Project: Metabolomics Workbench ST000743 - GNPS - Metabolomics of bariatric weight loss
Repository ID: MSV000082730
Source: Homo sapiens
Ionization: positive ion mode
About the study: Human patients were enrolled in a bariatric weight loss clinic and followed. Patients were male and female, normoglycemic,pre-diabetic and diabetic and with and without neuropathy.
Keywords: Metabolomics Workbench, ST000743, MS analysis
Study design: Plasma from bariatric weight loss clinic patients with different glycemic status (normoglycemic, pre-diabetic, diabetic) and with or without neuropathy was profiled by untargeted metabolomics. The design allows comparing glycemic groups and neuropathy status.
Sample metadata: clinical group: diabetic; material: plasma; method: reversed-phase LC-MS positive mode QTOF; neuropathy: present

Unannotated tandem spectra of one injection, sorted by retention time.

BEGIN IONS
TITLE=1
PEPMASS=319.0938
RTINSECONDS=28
94.931 15
122.925 3
136.941 62
138.939 100
160.898 4
176.874 7
176.931 8
218.945 26
220.899 7
220.942 54
221.040 3
234.921 7
236.917 36
244.787 2
274.911 28
301.152 8
END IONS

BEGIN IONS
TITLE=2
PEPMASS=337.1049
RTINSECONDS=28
59.065 69
96.926 33
112.896 67
114.894 38
136.940 41
138.940 100
176.876 57
178.875 47
180.965 37
194.905 30
236.916 62
238.916 77
254.850 31
254.920 28
255.077 80
255.099 77
262.758 26
277.099 38
292.878 28
292.900 26
292.918 26
319.188 37
END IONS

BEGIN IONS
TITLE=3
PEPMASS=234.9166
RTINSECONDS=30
136.940 100
179.106 3
234.918 29
END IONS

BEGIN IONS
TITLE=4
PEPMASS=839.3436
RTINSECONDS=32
425.136 48
453.167 100
839.341 14
END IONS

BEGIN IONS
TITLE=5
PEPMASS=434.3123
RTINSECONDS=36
107.086 4
108.088 3
119.085 47
120.089 31
121.091 9
135.080 19
136.083 13
137.086 5
281.137 3
282.142 7
283.143 10
297.125 2
399.209 3
416.216 5
417.218 100
434.311 8
END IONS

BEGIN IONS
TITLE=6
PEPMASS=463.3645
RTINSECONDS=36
88.113 18
365.156 1
376.247 1
376.266 1
399.330 1
427.314 1
445.319 1
445.341 1
446.130 1
463.364 100
END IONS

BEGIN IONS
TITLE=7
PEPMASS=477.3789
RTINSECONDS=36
59.061 1
102.127 27
119.081 1
265.190 1
301.228 1
319.129 1
376.265 2
395.043 1
395.160 1
442.214 1
459.307 2
460.212 7
460.275 2
477.382 100
END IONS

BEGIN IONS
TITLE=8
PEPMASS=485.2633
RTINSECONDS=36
71.061 28
124.990 2
283.180 1
284.176 1
373.121 1
409.176 1
413.342 1
425.129 3
425.151 1
427.133 1
431.374 1
449.355 1
449.379 1
468.353 2
483.713 1
485.265 100
END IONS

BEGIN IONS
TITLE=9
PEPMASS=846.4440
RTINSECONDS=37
119.085 14
135.080 5
281.139 12
295.118 4
397.201 4
415.211 100
432.238 53
846.444 22
END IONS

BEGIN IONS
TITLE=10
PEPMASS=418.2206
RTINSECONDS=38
88.109 1
91.055 1
107.087 2
117.068 1
118.072 2
119.049 2
119.086 40
120.088 31
121.092 11
122.095 1
135.079 4
136.085 4
137.090 2
265.107 1
281.103 2
284.155 1
383.233 2
400.216 3
401.080 1
401.203 5
401.238 1
418.219 100
END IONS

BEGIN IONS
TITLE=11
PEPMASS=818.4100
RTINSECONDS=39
119.086 9
135.079 3
281.139 6
387.182 31
404.208 15
415.213 100
432.239 59
818.417 43
END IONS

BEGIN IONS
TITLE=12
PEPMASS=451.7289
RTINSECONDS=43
133.065 13
322.909 15
356.264 16
387.331 38
388.329 23
391.193 17
398.313 100
398.343 13
399.290 13
405.327 30
410.185 23
415.328 76
416.318 52
417.299 16
433.319 27
433.333 78
433.361 31
434.161 18
434.323 63
434.344 23
435.300 9
435.328 13
END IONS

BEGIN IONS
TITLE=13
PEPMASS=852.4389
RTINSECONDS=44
437.193 100
438.198 97
END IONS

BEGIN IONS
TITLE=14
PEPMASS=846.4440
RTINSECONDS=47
119.086 9
135.080 3
281.139 7
397.202 2
415.212 100
432.240 29
846.446 16
END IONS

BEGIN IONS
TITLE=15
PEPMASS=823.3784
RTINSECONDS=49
408.186 3
409.169 41
437.196 100
438.198 3
453.167 8
454.172 5
455.172 11
823.378 73
END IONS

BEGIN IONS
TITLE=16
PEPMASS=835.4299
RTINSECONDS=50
419.187 2
420.206 4
421.220 100
437.193 42
453.174 2
END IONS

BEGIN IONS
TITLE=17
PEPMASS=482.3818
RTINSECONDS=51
273.223 3
277.219 3
279.235 4
289.217 3
303.233 3
313.256 3
315.230 5
317.248 3
331.267 6
383.329 6
387.331 9
393.322 5
401.346 23
405.339 4
411.330 38
419.355 15
422.227 7
429.295 2
429.338 79
447.350 100
465.361 85
482.383 58
END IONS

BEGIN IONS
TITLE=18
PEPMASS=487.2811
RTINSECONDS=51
59.063 11
71.062 1
73.078 1
88.115 3
89.116 1
101.072 1
119.086 2
415.214 1
416.357 1
427.205 1
427.223 1
434.369 1
452.342 1
452.400 1
469.339 1
470.228 1
470.386 1
487.278 100
END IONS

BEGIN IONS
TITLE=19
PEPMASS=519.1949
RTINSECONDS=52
119.086 3
415.210 3
416.216 11
437.195 100
459.177 23
502.292 7
END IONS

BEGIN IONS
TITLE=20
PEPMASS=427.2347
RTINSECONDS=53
59.063 18
119.084 1
119.093 1
133.087 1
185.121 1
230.250 1
284.180 1
363.333 2
374.277 1
391.316 1
391.348 1
392.284 1
409.252 1
409.327 1
410.319 5
427.232 100
END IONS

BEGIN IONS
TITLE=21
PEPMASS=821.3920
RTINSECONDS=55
407.183 75
423.160 3
437.192 100
453.167 23
479.244 4
821.388 44
END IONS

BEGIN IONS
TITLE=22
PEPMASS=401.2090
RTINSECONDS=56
59.063 53
88.112 7
89.120 2
119.087 3
133.065 4
134.067 2
157.100 3
158.107 2
159.119 3
160.118 2
187.110 5
188.114 5
233.115 7
234.118 5
319.126 4
341.088 2
341.105 2
341.202 2
345.133 8
384.183 3
384.198 3
401.211 100
END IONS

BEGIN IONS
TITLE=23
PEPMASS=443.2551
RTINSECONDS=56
59.063 26
119.086 2
147.116 2
371.327 1
389.338 8
390.351 1
398.204 1
407.349 3
425.362 2
443.255 100
END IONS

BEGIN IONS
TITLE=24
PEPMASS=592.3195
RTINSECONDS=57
59.062 1
88.113 21
133.086 1
178.123 6
230.244 1
279.225 1
474.235 1
495.398 4
510.442 1
512.412 7
512.448 2
532.280 2
532.339 2
539.400 3
548.276 1
557.402 1
560.398 1
574.347 1
574.404 2
575.282 2
575.408 5
592.317 100
END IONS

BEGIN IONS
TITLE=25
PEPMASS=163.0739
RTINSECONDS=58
51.023 4
51.030 2
77.039 51
102.965 4
103.096 6
105.034 100
145.007 3
163.075 96
END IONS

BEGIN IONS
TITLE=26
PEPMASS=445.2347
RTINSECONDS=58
59.062 17
102.130 1
103.133 1
119.084 2
120.088 2
133.063 1
159.113 1
185.129 1
265.148 1
325.177 1
363.141 1
364.338 1
391.371 1
392.321 1
399.332 1
400.202 1
409.314 1
409.374 1
427.340 1
428.217 13
428.350 1
445.239 100
END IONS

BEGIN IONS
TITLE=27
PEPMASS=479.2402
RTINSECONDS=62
88.110 1
273.025 1
419.186 27
425.364 1
438.202 1
443.351 2
444.303 1
449.186 2
461.337 1
462.340 1
479.240 100
END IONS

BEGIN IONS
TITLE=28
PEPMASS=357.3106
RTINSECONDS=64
59.062 100
89.114 3
110.106 3
119.090 4
129.065 6
163.079 4
189.129 3
190.122 6
227.049 21
228.058 8
235.148 18
256.962 14
283.111 13
284.112 51
294.947 6
339.275 12
340.151 6
340.172 25
340.192 28
340.306 8
340.351 9
340.364 8
END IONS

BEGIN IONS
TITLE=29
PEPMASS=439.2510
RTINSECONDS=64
83.049 4
111.043 9
119.085 89
133.063 11
135.081 4
261.116 46
305.175 5
319.157 8
338.209 6
367.300 4
375.332 7
379.228 8
385.301 8
386.313 5
386.332 4
403.318 10
403.340 5
404.318 4
421.330 19
421.348 4
422.348 13
439.245 100
END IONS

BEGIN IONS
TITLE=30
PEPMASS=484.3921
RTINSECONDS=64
88.114 10
89.060 3
133.085 6
175.151 3
177.113 3
263.242 3
279.238 4
281.255 3
303.227 3
319.260 4
327.204 14
371.330 4
385.344 3
389.342 8
395.331 5
403.358 50
413.343 37
421.367 12
431.353 72
449.362 57
467.369 100
484.387 96
END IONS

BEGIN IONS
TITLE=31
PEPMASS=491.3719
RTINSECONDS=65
59.062 3
145.098 2
184.070 2
211.152 2
263.128 2
331.295 1
343.280 2
377.275 2
403.353 4
403.382 1
413.350 5
427.366 3
431.231 2
431.264 4
432.223 12
437.342 6
455.335 3
455.366 7
473.153 2
473.368 10
474.362 1
491.372 100
END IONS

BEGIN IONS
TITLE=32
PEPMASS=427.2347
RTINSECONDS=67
59.062 18
88.112 1
119.087 3
133.063 1
159.115 2
185.115 1
189.121 1
367.168 1
367.214 1
369.270 1
395.190 3
409.341 1
427.240 100
END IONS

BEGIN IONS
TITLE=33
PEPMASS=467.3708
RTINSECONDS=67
71.062 9
151.154 4
191.175 3
231.220 3
244.144 4
245.191 4
265.215 7
289.234 5
293.241 4
293.260 3
305.258 3
338.182 4
349.270 3
385.345 4
389.346 21
395.340 12
403.351 24
413.341 42
421.371 6
431.353 100
449.366 66
467.374 93
END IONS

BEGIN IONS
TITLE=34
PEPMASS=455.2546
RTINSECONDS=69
59.063 37
119.084 2
391.364 2
395.215 1
395.353 1
397.205 1
401.337 3
402.324 1
419.330 1
419.353 1
437.359 1
455.255 100
END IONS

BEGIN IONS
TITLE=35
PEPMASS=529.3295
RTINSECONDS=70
59.063 6
115.087 1
133.100 2
231.168 1
280.234 1
350.311 2
352.250 2
377.349 1
378.334 1
388.279 1
397.205 1
406.376 3
415.207 1
419.183 1
456.281 2
458.363 3
476.376 1
476.399 4
494.401 12
512.394 15
527.649 2
529.331 100
END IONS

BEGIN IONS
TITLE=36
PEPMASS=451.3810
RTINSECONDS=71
59.063 7
165.033 17
219.178 9
263.236 13
287.264 7
313.271 7
321.286 9
333.271 8
391.359 47
395.092 12
397.346 18
405.370 10
415.354 100
416.355 17
433.331 20
433.367 69
433.391 10
434.151 10
434.175 37
434.312 13
434.335 10
451.377 43
END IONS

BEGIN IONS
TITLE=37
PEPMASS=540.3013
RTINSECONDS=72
104.104 8
184.074 28
197.193 9
335.268 11
347.294 9
441.372 15
459.372 14
459.392 16
468.388 12
469.355 9
469.377 24
477.378 13
479.182 26
481.238 91
482.328 100
487.376 77
504.414 24
505.365 18
505.398 78
522.414 38
523.375 21
523.406 44
END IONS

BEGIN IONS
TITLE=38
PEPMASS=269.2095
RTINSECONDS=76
69.078 1
81.067 3
109.102 6
121.098 3
153.089 7
155.148 7
161.135 5
209.120 6
251.201 16
251.225 9
252.141 4
252.162 7
252.187 12
269.208 100
END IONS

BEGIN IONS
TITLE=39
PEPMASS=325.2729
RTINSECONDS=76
59.062 29
67.056 26
69.068 16
83.050 17
88.110 27
95.082 6
107.086 13
121.104 28
133.070 15
150.029 39
163.135 8
167.106 16
175.111 66
179.110 17
220.974 38
225.142 10
275.205 42
283.179 43
289.254 11
307.221 100
307.260 44
307.270 22
END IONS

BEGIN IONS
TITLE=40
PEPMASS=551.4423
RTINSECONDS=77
59.064 13
104.107 14
119.087 14
120.087 6
240.100 8
272.261 16
273.263 10
337.274 8
343.180 9
387.263 7
431.263 6
455.199 10
479.184 14
491.340 12
492.277 14
502.310 7
502.334 12
508.242 9
526.325 14
533.462 7
534.233 8
534.260 100
END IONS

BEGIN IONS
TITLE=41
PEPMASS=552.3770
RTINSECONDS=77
104.105 3
184.074 14
279.240 2
317.233 2
476.227 4
476.312 5
494.325 100
499.378 4
517.372 3
517.394 4
535.397 6
552.377 29
END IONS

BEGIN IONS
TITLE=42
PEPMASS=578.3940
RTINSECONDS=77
104.107 2
184.073 12
502.327 7
520.341 100
578.395 15
END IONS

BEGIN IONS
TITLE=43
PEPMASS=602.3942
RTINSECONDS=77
184.073 11
526.332 5
544.341 100
602.391 20
END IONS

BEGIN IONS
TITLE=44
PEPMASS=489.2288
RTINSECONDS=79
59.063 20
119.084 5
120.089 2
135.078 1
281.138 1
292.150 1
303.218 2
309.150 1
310.177 2
327.248 1
392.353 1
416.214 4
418.388 5
431.171 1
436.391 1
436.404 1
453.377 3
453.387 1
461.427 1
471.371 1
472.280 12
489.227 100
END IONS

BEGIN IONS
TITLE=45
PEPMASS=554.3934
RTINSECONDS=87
184.074 36
478.331 4
496.343 100
519.405 3
537.418 2
554.396 20
END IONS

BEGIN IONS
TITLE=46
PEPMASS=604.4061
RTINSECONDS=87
184.073 12
528.344 5
546.358 100
604.414 22
END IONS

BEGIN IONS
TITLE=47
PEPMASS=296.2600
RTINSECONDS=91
121.027 4
149.023 100
205.085 16
279.159 20
296.258 5
END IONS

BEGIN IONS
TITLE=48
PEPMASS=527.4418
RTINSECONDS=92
59.062 17
86.097 1
104.107 5
184.075 7
301.153 1
312.124 2
386.280 3
410.250 1
466.238 2
484.228 2
486.316 1
491.322 2
492.334 2
497.327 3
497.782 2
509.298 6
510.318 11
510.386 2
510.404 6
519.341 4
527.439 100
END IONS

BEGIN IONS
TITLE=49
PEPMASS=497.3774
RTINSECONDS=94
86.097 5
104.107 26
105.111 9
125.000 8
166.062 3
184.073 100
185.076 44
258.111 3
313.275 3
314.279 10
420.261 4
479.335 76
495.764 7
END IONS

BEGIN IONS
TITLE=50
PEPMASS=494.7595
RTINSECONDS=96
88.108 9
104.105 15
124.998 11
184.072 100
189.164 26
192.952 30
228.998 22
431.200 20
435.156 70
441.365 40
458.385 10
459.354 51
459.381 46
476.396 31
477.381 21
477.407 10
END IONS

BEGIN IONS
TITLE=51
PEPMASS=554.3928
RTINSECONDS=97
104.108 3
184.074 13
478.331 9
496.341 100
554.395 14
END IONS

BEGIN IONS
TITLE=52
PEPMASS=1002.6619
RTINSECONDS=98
184.073 1
459.249 1
478.333 1
496.343 6
510.362 1
518.319 6
534.295 4
568.334 1
754.996 1
910.544 1
991.678 19
992.655 1
999.477 1
1002.659 100
END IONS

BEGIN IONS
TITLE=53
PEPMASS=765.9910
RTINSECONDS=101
459.250 21
518.322 100
519.327 3
765.992 29
END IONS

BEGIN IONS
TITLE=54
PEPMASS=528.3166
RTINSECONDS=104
59.063 2
104.107 12
131.011 2
161.018 5
313.256 3
339.285 7
345.295 4
387.291 22
425.261 9
457.194 4
469.291 100
478.318 2
478.337 3
493.390 4
504.338 4
510.301 12
511.298 4
511.401 6
511.444 3
528.309 95
END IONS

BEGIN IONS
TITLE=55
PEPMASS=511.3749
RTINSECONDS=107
125.000 3
184.073 100
185.076 30
476.385 2
493.351 10
494.392 2
END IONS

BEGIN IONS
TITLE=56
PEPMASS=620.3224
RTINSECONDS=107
104.109 3
162.947 1
184.074 2
321.202 1
321.217 2
341.260 1
445.196 2
445.232 1
457.201 3
501.236 3
504.283 6
544.343 1
560.304 11
603.409 1
618.349 1
620.325 100
END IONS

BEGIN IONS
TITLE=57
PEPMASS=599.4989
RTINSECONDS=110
59.063 8
319.195 100
337.205 2
526.296 2
599.498 79
END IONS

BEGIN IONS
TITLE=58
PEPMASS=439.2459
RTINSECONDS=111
135.079 3
207.100 3
263.126 3
319.196 100
320.198 3
379.217 18
439.249 37
END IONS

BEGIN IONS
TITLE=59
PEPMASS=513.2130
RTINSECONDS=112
184.075 3
185.075 2
186.078 2
250.981 3
455.695 2
457.152 100
460.385 2
478.398 4
495.358 3
496.414 6
513.213 46
END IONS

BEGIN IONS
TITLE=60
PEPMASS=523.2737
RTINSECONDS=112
59.063 5
86.097 4
104.107 21
105.110 5
125.000 5
184.073 100
185.076 29
340.294 7
505.348 66
521.695 6
523.267 18
END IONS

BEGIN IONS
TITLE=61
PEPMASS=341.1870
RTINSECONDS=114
59.067 3
67.052 1
149.133 1
165.075 1
166.077 2
182.072 1
228.080 1
247.052 1
253.137 2
265.062 2
323.181 2
323.197 3
323.234 1
341.184 100
END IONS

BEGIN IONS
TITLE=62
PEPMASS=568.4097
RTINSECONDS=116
104.108 2
184.073 10
492.347 6
510.357 100
568.410 15
END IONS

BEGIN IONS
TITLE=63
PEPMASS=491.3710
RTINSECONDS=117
117.010 4
147.021 3
165.031 7
183.041 11
211.131 3
229.002 34
379.107 8
435.172 100
491.373 34
END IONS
